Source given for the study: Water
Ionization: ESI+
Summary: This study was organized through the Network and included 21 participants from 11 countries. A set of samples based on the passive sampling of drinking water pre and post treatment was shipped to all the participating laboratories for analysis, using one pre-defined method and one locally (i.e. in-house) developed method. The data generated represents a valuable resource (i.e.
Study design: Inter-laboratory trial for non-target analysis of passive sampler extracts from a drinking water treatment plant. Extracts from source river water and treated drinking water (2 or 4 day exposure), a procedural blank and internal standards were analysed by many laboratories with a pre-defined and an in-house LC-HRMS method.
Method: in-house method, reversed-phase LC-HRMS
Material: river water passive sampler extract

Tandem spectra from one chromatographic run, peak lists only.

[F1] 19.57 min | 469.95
207.0867	100
441.1828	46
441.2181	44
443.2079	55
443.2257	42
445.2052	69
453.2122	49
457.2260	50
463.1680	44
463.2103	43

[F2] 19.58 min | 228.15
70.0361	25
76.0913	35
101.0857	14
102.0918	25
105.0060	51
134.1477	68
137.0626	71
139.0602	18
212.1477	100
214.1441	55

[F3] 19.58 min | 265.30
91.0537	70
105.0679	93
107.0820	75
119.0823	76
119.0854	87
131.0841	89
143.0820	100
145.0992	77
157.1009	98
169.0989	78

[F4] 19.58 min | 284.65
105.0679	84
107.0835	82
119.0838	100
131.0808	65
133.0993	74
143.0820	64
145.1009	82
159.1133	87
171.1130	77
197.1301	67

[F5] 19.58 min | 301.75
105.0679	79
107.0835	92
119.0808	70
119.0838	82
131.0825	67
143.0837	75
145.0975	100
147.0794	76
157.0974	81
171.1149	85

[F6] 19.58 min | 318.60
105.0665	100
119.0823	80
121.0992	68
133.0993	70
145.0992	74
149.0953	81
157.0991	96
183.1175	86
211.1102	65
213.1263	68

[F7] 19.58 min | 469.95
207.0907	100
208.0940	18
443.2079	26
443.2168	24
443.2316	16
444.2016	19
445.1815	22
445.1963	17
445.2348	18
447.1951	16

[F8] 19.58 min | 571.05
515.2000	70
515.2350	68
515.2733	68
521.3235	100
521.3363	67
523.2325	62
525.2512	65
531.2657	71
547.2398	65
559.2097	61

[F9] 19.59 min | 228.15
70.0361	22
76.0913	32
102.0918	23
105.0060	43
107.0036	12
134.1493	59
137.0626	60
139.0602	14
212.1477	100
214.1441	41

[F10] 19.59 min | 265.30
105.0679	100
119.0823	93
119.0854	94
133.0977	73
143.0837	97
145.0992	76
157.1009	89
159.1150	76
169.0971	66
171.1130	69

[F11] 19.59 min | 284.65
81.0673	69
105.0679	100
105.0708	72
107.0835	64
119.0838	85
131.0824	60
143.0820	58
145.0975	72
157.0974	70
157.1026	59

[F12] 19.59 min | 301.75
105.0650	74
109.0992	77
119.0823	100
131.0824	74
133.0977	85
135.0794	78
143.0853	74
145.1009	86
183.1137	88
299.1620	81

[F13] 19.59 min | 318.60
119.0823	68
135.0778	57
143.0837	65
145.0992	64
157.0974	64
157.1009	77
195.1149	57
209.1281	57
308.0833	75
308.0931	100

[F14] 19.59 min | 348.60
72.0798	18
91.0524	6
98.0932	11
98.0974	9
116.1061	85
324.1973	7
342.2060	100
343.1962	7
343.2039	13
343.2092	13

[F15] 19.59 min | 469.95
207.0907	100
208.0899	16
208.0940	16
209.1261	14
439.2181	12
443.1902	11
443.2079	24
443.2139	27
443.2227	24
443.2316	11

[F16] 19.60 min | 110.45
55.9339	91
57.9327	29
58.0642	100
59.0709	35
59.0731	30
62.9278	19
72.9358	33
77.0371	30
81.9355	82
91.0524	25

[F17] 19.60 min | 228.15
70.0361	19
76.0913	22
101.0857	10
102.0918	17
105.0060	38
134.1477	51
137.0626	51
139.0602	11
212.1477	100
214.1441	28

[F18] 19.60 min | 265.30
105.0665	86
119.0823	100
131.0824	70
143.0837	82
145.0958	79
145.1009	69
155.0820	62
157.0991	98
169.0989	69
173.0948	62

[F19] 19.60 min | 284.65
105.0679	83
107.0820	78
119.0838	100
129.0698	72
135.0778	71
143.0820	71
145.1009	75
157.0956	90
157.1009	78
201.1239	71

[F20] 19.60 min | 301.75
105.0693	81
107.0820	83
119.0838	100
133.0977	88
143.0837	92
145.0975	87
159.1168	86
161.0921	81
171.1167	87
183.1137	81

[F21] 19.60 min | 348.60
72.0798	22
91.0524	7
98.0946	15
105.0679	5
116.1061	100
265.1189	5
324.1922	6
324.1973	6
342.2060	96
343.2065	16

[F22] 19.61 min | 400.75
107.0820	42
119.0838	57
121.0992	46
135.0761	49
161.0957	41
207.0927	100
207.1008	57
375.1697	40
387.2271	64
387.2354	45

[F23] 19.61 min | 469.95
207.0907	100
208.0940	12
209.1261	10
439.2210	5
443.1873	5
443.2168	25
443.2434	4
444.2253	8
445.1815	4
445.2141	5

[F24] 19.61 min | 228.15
70.0361	16
76.0901	22
102.0918	19
105.0061	41
134.1477	45
137.0626	50
139.0586	13
211.1409	11
212.1478	100
214.1441	27

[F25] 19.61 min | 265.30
105.0679	100
119.0839	94
131.0809	70
131.0841	68
133.0977	59
143.0820	68
145.0975	73
157.0974	74
157.1009	63
171.1168	65

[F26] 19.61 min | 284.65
105.0679	100
107.0821	69
119.0823	72
119.0854	99
131.0841	61
143.0820	72
143.0854	77
145.0975	64
157.0992	71
171.1168	68

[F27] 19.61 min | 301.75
105.0665	80
105.0708	66
107.0850	62
119.0839	100
124.0368	58
131.0841	61
143.0820	59
145.0975	71
147.1169	60
157.1009	80

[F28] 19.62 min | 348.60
72.0798	19
91.0524	5
98.0946	13
116.1061	100
117.1067	5
119.0839	5
265.1236	4
324.1949	7
342.2061	85
343.2093	17

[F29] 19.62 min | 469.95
207.0887	100
208.0920	14
209.1262	10
415.2058	3
439.2065	3
441.1858	3
443.2140	23
444.2254	7
445.2083	3
448.3508	3

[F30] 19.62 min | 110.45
55.9339	79
56.9411	18
57.9338	26
58.0642	100
59.0709	22
62.9278	15
72.9346	30
77.0372	26
81.9368	66
91.0524	19

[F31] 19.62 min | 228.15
70.0361	15
76.0913	23
102.0918	16
105.0061	37
134.1477	40
137.0626	39
139.0586	12
211.1388	12
212.1457	100
214.1441	25

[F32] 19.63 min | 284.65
105.0665	93
105.0694	89
107.0850	74
119.0839	100
131.0825	77
143.0820	89
145.0992	81
157.0974	98
169.1026	74
173.0930	73

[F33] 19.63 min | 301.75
105.0679	64
107.0864	58
119.0839	100
123.0786	56
131.0841	65
133.0977	57
157.0974	74
159.0779	55
159.1115	62
171.1149	67

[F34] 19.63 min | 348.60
72.0798	23
91.0524	7
98.0946	12
98.0974	10
116.1061	95
119.0839	7
324.1974	7
342.2035	100
343.1963	11
343.2093	17

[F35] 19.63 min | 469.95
207.0908	100
208.0941	13
209.1262	10
400.2023	3
415.2087	2
443.1903	3
443.1963	4
443.2140	24
443.2288	12
444.2254	7

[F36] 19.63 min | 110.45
55.9339	89
57.9327	27
58.0642	100
59.0709	30
59.0731	29
62.9278	17
72.9358	37
77.0372	29
81.9368	79
91.0524	29

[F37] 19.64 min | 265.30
105.0679	72
119.0839	75
143.0837	73
145.0975	81
157.0992	75
170.0459	67
198.0735	66
198.0794	100
240.1241	75
240.1285	66

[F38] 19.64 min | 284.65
105.0679	100
119.0839	100
119.0869	75
131.0857	67
143.0854	69
145.0992	71
157.0992	72
161.0940	76
171.1113	72
171.1149	68

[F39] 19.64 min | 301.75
105.0679	100
107.0835	61
119.0823	56
119.0854	74
135.0778	57
143.0820	72
147.0794	58
157.0974	66
157.1027	57
159.1186	58

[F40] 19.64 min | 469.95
207.0908	100
208.0941	13
209.1262	10
400.1995	3
443.1963	3
443.2169	22
444.2106	4
444.2224	8
444.2343	3
455.2080	2

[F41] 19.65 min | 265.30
105.0679	87
119.0839	100
143.0837	83
145.0992	61
157.0956	60
157.1009	66
169.0990	78
198.0794	87
198.0834	81
240.1263	66

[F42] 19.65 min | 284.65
105.0665	100
119.0839	95
131.0825	86
143.0837	91
145.0975	75
155.0821	71
157.0992	95
159.1151	77
169.0971	79
173.0911	77

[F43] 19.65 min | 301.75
105.0679	71
107.0835	56
119.0823	100
119.0854	58
143.0804	75
143.0837	56
157.0974	67
157.1009	56
183.1156	56
299.1620	64

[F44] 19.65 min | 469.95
207.0908	100
208.0941	12
209.1262	11
400.1967	3
443.1933	3
443.2169	22
443.2258	16
444.2195	6
444.2343	3
457.2231	3

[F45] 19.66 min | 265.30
105.0694	88
107.0821	64
119.0839	85
131.0841	76
143.0821	76
145.0993	83
155.0839	82
157.0992	90
171.1113	72
198.0775	100

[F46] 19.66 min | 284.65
105.0665	100
105.0708	96
107.0850	80
119.0839	81
131.0825	71
143.0821	78
145.0993	72
157.0992	88
159.1151	72
183.1138	74

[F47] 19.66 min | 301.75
105.0680	81
119.0839	100
133.0994	94
143.0821	74
145.0993	94
149.0937	63
157.0992	75
171.1150	68
183.1176	64
187.1096	65

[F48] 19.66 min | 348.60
105.0680	69
107.0836	81
116.1046	89
116.1076	78
119.0839	98
135.0795	78
145.0976	67
161.0958	70
173.0949	72
342.2062	100

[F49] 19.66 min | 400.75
119.0854	48
123.0802	49
135.0795	63
149.0954	51
161.0940	53
207.0888	100
207.0949	82
375.1618	50
375.1727	50
387.2301	58

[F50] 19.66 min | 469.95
207.0908	100
208.0921	13
209.1283	12
439.2095	6
441.2213	4
443.2171	25
444.2166	7
445.1818	5
447.2072	5
457.2082	4

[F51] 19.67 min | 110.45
55.9328	90
56.9411	18
57.9338	34
58.0642	100
59.0709	30
62.9278	24
72.9358	43
77.0372	33
81.9368	95
91.0524	24

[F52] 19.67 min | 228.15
91.0524	100
105.0694	88
119.0839	85
128.0591	77
129.0667	91
131.0841	99
143.0821	77
143.0854	78
157.1010	64
212.1458	78

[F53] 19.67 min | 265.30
105.0665	73
105.0694	70
119.0808	55
119.0839	57
131.0841	64
143.0838	65
145.0993	100
155.0821	60
157.1010	76
198.0775	77

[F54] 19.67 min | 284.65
105.0680	100
107.0821	57
119.0824	68
119.0854	76
131.0841	72
133.0994	57
143.0838	64
145.0993	96
157.1010	80
187.1096	57

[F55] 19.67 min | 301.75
107.0836	83
119.0839	81
121.0638	76
131.0841	75
133.0994	100
145.0976	88
157.0974	85
169.0990	78
171.1131	89
299.1646	75

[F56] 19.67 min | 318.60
105.0651	57
105.0680	58
119.0839	54
121.0978	52
145.1010	67
157.0974	57
169.1008	63
171.1150	53
308.0834	93
308.0933	100

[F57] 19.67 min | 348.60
105.0665	80
105.0694	73
119.0854	77
131.0825	71
133.0978	67
145.0993	100
157.0974	77
157.1010	70
159.1169	73
171.1168	67

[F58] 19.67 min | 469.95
207.0888	100
208.0880	16
209.1262	13
437.1994	9
443.2200	33
444.2226	10
445.2114	9
447.2250	10
455.2081	9
460.2000	9

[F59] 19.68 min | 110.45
55.9339	84
56.9411	20
57.9338	27
58.0643	100
59.0710	31
62.9279	19
72.9358	36
77.0372	26
81.9356	88
91.0511	17

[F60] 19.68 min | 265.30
105.0680	78
119.0824	81
119.0855	73
129.0668	77
131.0842	100
133.0979	68
143.0838	76
145.0977	80
157.1010	72
171.1132	72

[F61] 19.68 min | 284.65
105.0666	75
105.0695	80
119.0840	86
129.0684	62
131.0842	73
143.0805	81
145.0993	100
159.1117	66
169.0973	63
171.1169	59

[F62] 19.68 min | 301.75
105.0666	62
107.0836	69
119.0840	100
131.0842	67
133.0995	68
143.0838	82
145.0993	78
157.0993	67
183.1158	66
299.1623	64

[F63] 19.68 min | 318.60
105.0666	70
119.0840	100
131.0842	80
133.0979	71
143.0805	76
145.0977	74
145.1010	69
157.1010	75
159.1152	67
308.0934	70

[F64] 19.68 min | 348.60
105.0680	100
107.0836	73
119.0840	95
135.0779	72
145.0977	73
149.0955	75
157.0993	76
159.1134	74
161.0941	78
345.1682	78

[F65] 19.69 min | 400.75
109.0626	88
133.0995	73
135.0779	100
161.0941	75
375.1701	69
385.1942	70
387.1750	69
387.1805	74
387.2192	93
387.2330	90

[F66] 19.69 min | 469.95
165.0922	24
207.0909	100
439.1715	21
441.2629	23
443.1730	40
443.1937	36
443.2232	42
445.1790	23
461.1795	21
467.2138	21

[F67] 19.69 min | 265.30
105.0680	100
119.0840	92
131.0826	69
143.0822	85
145.0977	84
145.1027	70
149.0955	82
155.0840	72
157.0993	85
171.1169	71

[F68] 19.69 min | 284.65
105.0695	100
107.0865	68
119.0840	85
131.0826	69
143.0838	72
145.1010	70
157.0975	70
157.1010	69
161.0959	64
171.1132	70

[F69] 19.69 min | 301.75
105.0680	87
119.0809	82
119.0855	93
131.0842	94
145.1010	100
147.0779	94
157.0993	83
159.0816	82
159.1152	77
161.0923	86

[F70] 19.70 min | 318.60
105.0695	88
107.0822	97
119.0824	95
119.0855	100
131.0858	91
135.0779	83
143.0822	86
145.0993	96
157.0993	95
197.1323	83

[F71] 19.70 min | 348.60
105.0666	65
107.0836	92
119.0840	91
121.1025	66
133.0995	69
135.0795	77
145.0993	100
157.0993	63
161.0941	65
171.1169	72

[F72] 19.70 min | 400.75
105.0695	82
107.0836	100
119.0824	85
121.0994	75
133.1011	83
145.0993	78
161.0923	76
373.1633	91
373.1904	74
375.1756	75

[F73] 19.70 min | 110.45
55.9339	100
57.9338	31
58.0642	97
59.0720	30
62.9278	22
72.9358	41
77.0372	33
81.9368	92
91.0510	20
91.0537	25

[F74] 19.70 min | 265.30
105.0665	93
105.0694	99
119.0823	87
131.0825	76
131.0857	87
143.0820	77
145.0992	100
157.0974	81
157.1026	74
171.1167	70

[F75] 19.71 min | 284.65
93.0661	47
105.0679	78
107.0835	48
119.0838	100
131.0841	55
143.0820	79
145.1009	55
157.0974	60
171.1149	47
171.1186	47

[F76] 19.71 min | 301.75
105.0694	63
121.0622	75
121.0992	66
133.1010	65
135.0778	64
143.0820	75
145.0975	75
145.1009	66
147.0777	71
157.0974	100

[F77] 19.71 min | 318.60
105.0665	69
107.0835	62
119.0808	100
119.0854	79
121.1008	58
135.0778	61
145.0992	66
157.0991	72
171.1131	60
187.1077	61

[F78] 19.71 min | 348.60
105.0679	96
119.0838	99
121.1008	85
131.0841	83
135.0794	98
145.0992	100
157.1009	85
161.0939	87
173.0929	85
187.1115	94

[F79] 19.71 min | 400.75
119.0838	100
121.0977	86
135.0794	83
145.0992	97
157.0991	81
161.0939	75
163.0743	86
171.1149	80
385.1690	77
387.2299	79

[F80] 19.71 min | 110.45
55.9328	81
56.9421	16
57.9338	33
58.0642	100
59.0709	28
62.9289	17
72.9358	35
77.0384	30
81.9368	81
91.0524	25

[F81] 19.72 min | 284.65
105.0650	80
105.0694	92
107.0835	86
119.0838	88
131.0841	89
143.0854	74
145.1009	77
157.0991	100
169.0971	82
169.1026	79

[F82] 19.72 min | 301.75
105.0665	79
105.0694	88
107.0821	87
119.0838	87
121.0637	85
133.1010	87
145.0975	88
145.1026	83
157.0991	100
169.0989	81

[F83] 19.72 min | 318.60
105.0694	94
119.0823	96
135.0778	73
143.0837	73
145.0975	87
145.1009	100
157.0991	76
159.1133	77
169.0971	75
183.1137	73

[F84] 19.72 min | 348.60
107.0821	80
107.0850	85
119.0838	100
133.0993	84
145.0975	75
145.1009	82
161.0939	73
171.1149	77
173.0948	88
187.1096	72

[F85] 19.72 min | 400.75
107.0850	79
109.1007	100
119.0838	99
133.0961	78
145.0992	78
377.1711	86
387.1884	89
387.2271	77
387.2327	95
389.1938	78

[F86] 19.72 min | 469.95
165.0902	100
216.0590	39
258.0710	55
258.0778	41
441.2742	54
443.1666	81
443.1755	86
443.1814	65
443.1903	51
455.1031	44

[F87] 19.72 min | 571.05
513.2390	95
515.2255	69
515.2446	72
517.1904	73
519.2453	100
527.2254	77
529.2259	86
531.2302	71
537.2527	75
553.2268	67

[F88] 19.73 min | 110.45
55.9338	100
56.9410	22
57.9337	31
58.0642	95
59.0709	35
62.9289	16
72.9357	40
77.0371	30
81.9368	88
91.0523	21

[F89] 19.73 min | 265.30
105.0679	100
107.0835	59
119.0838	77
131.0824	62
143.0819	63
143.0853	68
145.0991	65
157.0990	74
159.1167	55
183.1155	58

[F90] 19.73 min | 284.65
105.0707	68
119.0853	100
133.1009	63
143.0853	74
145.0974	64
145.1008	81
157.0990	96
161.0956	63
169.0988	70
183.1155	66

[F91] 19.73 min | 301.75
105.0679	94
107.0835	91
119.0868	79
131.0840	84
143.0819	79
145.0991	78
157.1008	100
161.0939	82
169.1007	82
171.1166	78

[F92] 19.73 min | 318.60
105.0693	79
107.0835	84
119.0807	73
119.0838	77
131.0840	81
143.0836	77
145.1008	89
149.0936	75
157.0973	74
171.1130	100

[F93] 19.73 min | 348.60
105.0679	69
107.0820	80
119.0838	100
131.0840	68
133.0993	78
135.0810	76
145.0991	71
145.1025	83
149.0953	68
213.1262	68

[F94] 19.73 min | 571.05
517.2380	75
521.2368	74
529.2418	80
531.2202	79
531.2267	74
531.2461	83
543.2239	72
545.2119	83
547.2593	100
549.2448	77

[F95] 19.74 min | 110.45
55.9338	84
56.9410	17
57.9337	33
58.0642	100
59.0719	28
62.9289	15
72.9369	33
77.0371	27
81.9368	82
91.0523	21

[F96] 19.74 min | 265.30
105.0664	73
105.0693	73
119.0838	98
129.0666	64
131.0808	63
131.0840	69
143.0836	100
145.0991	69
157.0973	64
173.0965	62

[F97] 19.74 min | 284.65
105.0664	76
107.0820	55
107.0849	51
119.0823	61
143.0819	65
145.0974	100
157.0955	53
157.0990	63
159.1114	65
183.1136	57

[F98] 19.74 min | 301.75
105.0679	76
119.0838	100
121.0636	66
131.0824	67
133.1009	64
145.0974	83
147.0759	63
157.0990	82
169.0988	71
197.1300	64

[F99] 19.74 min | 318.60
105.0679	94
119.0807	88
119.0838	99
143.0836	80
145.0974	100
145.1008	85
171.1148	87
185.0928	84
311.1933	86
315.1560	90

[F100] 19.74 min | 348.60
105.0679	67
107.0820	69
107.0849	71
119.0838	88
121.0636	69
131.0856	72
145.0991	91
157.0990	100
161.0939	68
173.0947	80
